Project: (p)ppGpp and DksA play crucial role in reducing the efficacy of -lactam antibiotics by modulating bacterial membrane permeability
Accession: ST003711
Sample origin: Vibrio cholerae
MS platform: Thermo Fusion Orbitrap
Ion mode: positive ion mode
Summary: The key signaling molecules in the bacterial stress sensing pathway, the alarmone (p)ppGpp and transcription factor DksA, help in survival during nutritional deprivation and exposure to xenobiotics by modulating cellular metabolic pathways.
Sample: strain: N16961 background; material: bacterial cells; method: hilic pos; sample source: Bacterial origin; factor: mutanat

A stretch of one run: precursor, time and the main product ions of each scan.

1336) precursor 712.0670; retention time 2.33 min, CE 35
"M/Z","Relative intensity %"
"71.0372","24"
"80.0360","16"
"88.0638","49"
"88.9420","16"
"112.8960","21"
"177.0441","46"
"179.0409","32"
"283.0510","38"
"285.0482","100"
"287.0450","34"
"303.0751","17"
"338.0511","29"
"496.3189","17"
"692.1536","16"

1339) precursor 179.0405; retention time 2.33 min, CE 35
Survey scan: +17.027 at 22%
"M/Z","Relative intensity %"
"53.1471","80"
"53.2302","100"
"54.7203","90"
"55.5529","74"
"63.8065","78"
"77.1242","85"
"148.9175","82"
"164.7082","97"

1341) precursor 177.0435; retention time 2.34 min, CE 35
"M/Z","Relative intensity %"
"51.3872","18"
"62.8258","20"
"63.5939","17"
"65.6487","18"
"68.4647","16"
"72.0067","17"
"76.1642","18"
"94.6896","20"
"107.1207","16"
"131.2139","18"
"136.0624","100"
"148.3911","21"
"170.3869","19"

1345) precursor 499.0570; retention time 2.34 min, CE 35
"M/Z","Relative intensity %"
"51.0242","79"
"74.0313","87"
"80.8845","76"
"149.9887","63"
"149.9989","71"
"150.0093","75"
"210.0727","77"
"260.9469","85"
"287.2583","87"
"290.1045","100"
"328.0720","74"
"401.9236","83"

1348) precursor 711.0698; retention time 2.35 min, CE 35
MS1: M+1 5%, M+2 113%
"M/Z","Relative intensity %"
"71.0373","20"
"71.8780","13"
"88.0639","33"
"112.8962","21"
"177.0443","74"
"179.0411","43"
"217.1170","13"
"261.0493","14"
"283.0505","55"
"285.0479","100"
"287.0453","15"
"324.1401","13"
"338.0512","34"
"361.2167","14"
"549.0705","17"
"555.2739","14"
"620.2526","17"
"664.2482","17"
"684.4884","16"

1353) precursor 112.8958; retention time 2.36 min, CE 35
"M/Z","Relative intensity %"
"50.9531","20"
"55.0072","25"
"73.0245","24"
"106.8595","21"
"112.8962","100"

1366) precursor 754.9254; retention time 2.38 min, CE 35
"M/Z","Relative intensity %"
"78.9556","24"
"82.9640","22"
"103.0159","25"
"112.8960","100"
"114.8939","31"
"122.8393","25"
"129.9227","89"
"131.9201","41"
"218.9028","56"
"220.9000","72"
"222.8973","33"
"264.1469","22"
"271.9050","26"
"273.9029","42"
"324.9094","32"
"326.9078","64"
"328.9055","34"
"372.1057","23"
"379.9101","71"
"381.9077","85"
"724.1307","24"

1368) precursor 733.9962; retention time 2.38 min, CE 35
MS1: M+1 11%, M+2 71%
"M/Z","Relative intensity %"
"78.9558","36"
"91.9667","58"
"108.9933","88"
"110.9906","41"
"112.8958","82"
"136.1692","44"
"141.0813","33"
"185.1232","34"
"199.9703","62"
"303.9797","71"
"305.9779","100"
"307.9743","76"
"358.9808","97"
"360.9781","51"
"549.0990","45"
"648.1245","35"

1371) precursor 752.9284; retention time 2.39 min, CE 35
"M/Z","Relative intensity %"
"83.9721","42"
"84.8889","38"
"112.8958","92"
"114.8933","52"
"120.9457","38"
"129.9227","100"
"170.0307","38"
"176.7886","41"
"218.9031","51"
"220.9001","56"
"326.9069","49"
"377.9160","42"
"379.9106","76"
"456.2236","38"
"552.1817","43"
"572.3975","42"

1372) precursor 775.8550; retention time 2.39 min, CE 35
"M/Z","Relative intensity %"
"51.0086","19"
"67.9921","20"
"70.9638","18"
"77.9587","18"
"119.9317","21"
"186.8287","83"
"188.8262","65"
"239.8322","67"
"241.8292","100"
"243.8265","30"
"278.9625","23"
"294.8326","39"
"320.1376","21"
"323.0587","20"
"347.8362","44"
"400.8410","48"
"402.8368","68"
"501.9022","21"
"617.1770","24"
"708.3024","21"
"750.1748","21"

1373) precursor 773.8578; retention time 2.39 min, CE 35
"M/Z","Relative intensity %"
"75.9460","22"
"112.8960","36"
"115.1434","24"
"186.8288","100"
"188.8260","46"
"222.2466","28"
"239.8325","66"
"241.8288","33"
"254.1799","22"
"345.8394","30"
"349.8322","26"
"398.8416","44"
"400.8408","44"
"561.4578","24"
"617.1920","26"
"713.9415","26"

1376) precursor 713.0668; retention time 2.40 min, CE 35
"M/Z","Relative intensity %"
"88.0639","100"
"353.1981","36"
"443.0213","39"
"573.4139","37"
"597.8521","38"

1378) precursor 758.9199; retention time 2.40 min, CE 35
"M/Z","Relative intensity %"
"78.0345","42"
"88.8952","45"
"112.8961","85"
"129.9224","66"
"131.9199","57"
"150.0853","43"
"222.8970","59"
"328.9042","100"
"371.3707","47"
"594.3064","59"

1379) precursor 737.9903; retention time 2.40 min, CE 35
"M/Z","Relative intensity %"
"56.8971","62"
"94.0938","59"
"112.8959","69"
"124.0471","54"
"149.9724","50"
"150.0070","52"
"549.4913","100"
"710.2659","62"

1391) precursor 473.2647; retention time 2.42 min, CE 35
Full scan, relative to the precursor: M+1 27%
"M/Z","Relative intensity %"
"59.0607","100"
"59.2562","3"
"103.1615","3"
"112.8960","10"
"114.8932","6"
"155.2850","3"
"186.5984","3"
"200.5582","3"
"207.2897","4"
"228.3993","3"
"234.6121","3"

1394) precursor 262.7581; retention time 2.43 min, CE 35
"M/Z","Relative intensity %"
"59.0493","17"
"65.0608","6"
"72.0891","6"
"91.0831","7"
"94.9300","11"
"112.8962","100"
"114.8935","41"
"156.8956","6"
"252.8472","6"

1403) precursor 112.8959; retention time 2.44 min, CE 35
"M/Z","Relative intensity %"
"57.5980","28"
"57.7873","27"
"58.3926","29"
"58.4055","26"
"63.3350","31"
"70.1227","31"
"72.4458","29"
"80.9031","25"
"83.1574","33"
"85.1359","30"
"91.2622","28"
"95.3019","29"
"102.3452","27"
"110.6804","29"
"112.8960","100"

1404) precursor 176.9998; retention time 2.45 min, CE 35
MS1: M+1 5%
"M/Z","Relative intensity %"
"78.9140","22"
"93.9503","22"
"117.0781","21"
"118.8952","24"
"136.0621","100"
"148.8836","22"

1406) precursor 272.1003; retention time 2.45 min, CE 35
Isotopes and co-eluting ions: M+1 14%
"M/Z","Relative intensity %"
"136.0623","100"
"137.0462","11"

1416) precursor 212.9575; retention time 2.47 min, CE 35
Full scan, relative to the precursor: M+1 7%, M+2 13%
"M/Z","Relative intensity %"
"56.9982","42"
"70.8784","43"
"88.0271","41"
"212.9582","100"

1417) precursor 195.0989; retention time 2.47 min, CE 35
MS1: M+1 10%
"M/Z","Relative intensity %"
"59.0608","100"

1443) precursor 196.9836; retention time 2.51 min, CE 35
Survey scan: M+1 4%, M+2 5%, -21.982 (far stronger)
"M/Z","Relative intensity %"
"52.0215","16"
"56.9619","14"
"59.0608","100"
"60.0641","34"
"70.0358","13"
"95.9262","14"

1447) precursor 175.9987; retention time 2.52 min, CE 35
"M/Z","Relative intensity %"
"54.8957","78"
"56.0179","75"
"71.9769","82"
"122.9163","90"
"136.0914","85"
"149.9874","88"
"149.9989","78"
"150.1475","100"

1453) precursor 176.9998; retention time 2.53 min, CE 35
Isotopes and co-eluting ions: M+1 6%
"M/Z","Relative intensity %"
"93.8968","26"
"103.0350","26"
"136.0621","100"
"173.8677","23"

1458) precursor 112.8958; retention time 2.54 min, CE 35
"M/Z","Relative intensity %"
"88.1030","29"
"106.9216","26"
"112.8961","100"

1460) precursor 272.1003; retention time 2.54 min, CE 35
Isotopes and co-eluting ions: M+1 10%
"M/Z","Relative intensity %"
"58.0654","2"
"136.0623","100"
"137.0463","18"

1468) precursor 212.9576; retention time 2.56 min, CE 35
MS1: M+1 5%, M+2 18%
"M/Z","Relative intensity %"
"91.9648","33"
"129.0412","39"
"144.9136","33"
"212.9583","100"

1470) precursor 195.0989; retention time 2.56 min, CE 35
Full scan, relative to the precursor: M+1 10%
"M/Z","Relative intensity %"
"59.0608","100"

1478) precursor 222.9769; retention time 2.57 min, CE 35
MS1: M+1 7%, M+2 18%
"M/Z","Relative intensity %"
"57.0657","16"
"74.9957","15"
"74.9999","16"
"98.9759","100"
"116.9863","23"
"139.8752","17"
"164.9930","17"

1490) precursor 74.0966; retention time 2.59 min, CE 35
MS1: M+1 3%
"M/Z","Relative intensity %"
"53.0929","4"
"57.7021","4"
"68.3285","4"
"74.0968","100"
